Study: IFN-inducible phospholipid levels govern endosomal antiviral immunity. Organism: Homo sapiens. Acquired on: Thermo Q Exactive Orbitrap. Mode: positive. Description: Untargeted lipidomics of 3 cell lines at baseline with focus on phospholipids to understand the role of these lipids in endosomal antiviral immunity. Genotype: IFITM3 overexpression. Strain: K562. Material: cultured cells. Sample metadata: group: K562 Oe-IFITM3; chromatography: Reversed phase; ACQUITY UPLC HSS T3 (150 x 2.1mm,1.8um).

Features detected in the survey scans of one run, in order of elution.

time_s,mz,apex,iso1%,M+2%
806,206.9697,3.8e4,-,-
806,298.3472,3.7e4,-,-
806,127.1257,3.7e4,-,-
806,199.2170,3.5e4,-,-
806,178.0403,3.5e4,-,-
806,137.0962,3.3e4,-,-
806,166.0205,3.3e4,-,-
806,284.0950,3.1e4,-,-
806,184.0068,3.1e4,-,-
806,231.0861,2.8e4,-,-
806,165.0129,2.7e4,-,-
806,175.0176,2.7e4,-,-
806,175.0149,2.6e4,-,-
806,412.3210,2.6e4,-,-
806,176.0457,2.4e4,-,-
806,238.0976,2.2e4,-,-
807,271.9730,9.4e4,-,-
807,216.0280,9.3e4,-,-
807,235.2478,9.3e4,-,-
807,227.0015,9.1e4,-,-
807,185.2014,9.0e4,-,-
807,258.0020,9.0e4,-,-
807,165.9654,8.2e4,-,-
807,244.0334,7.8e4,-,-
807,243.0565,7.6e4,-,-
807,262.9980,7.5e4,-,-
807,224.0010,7.1e4,-,-
807,162.1279,7.0e4,-,-
807,291.1074,7.0e4,-,-
807,175.0011,6.3e4,-,-
807,143.9810,6.0e4,-,-
807,157.1701,5.9e4,-,-
807,167.9642,5.5e4,-,-
807,246.0327,5.5e4,-,-
807,135.0030,5.3e4,-,-
807,469.2924,5.1e4,-,-
807,244.9541,5.0e4,-,-
807,408.2505,4.8e4,-,-
807,158.0223,4.7e4,-,-
807,218.0236,4.4e4,-,-
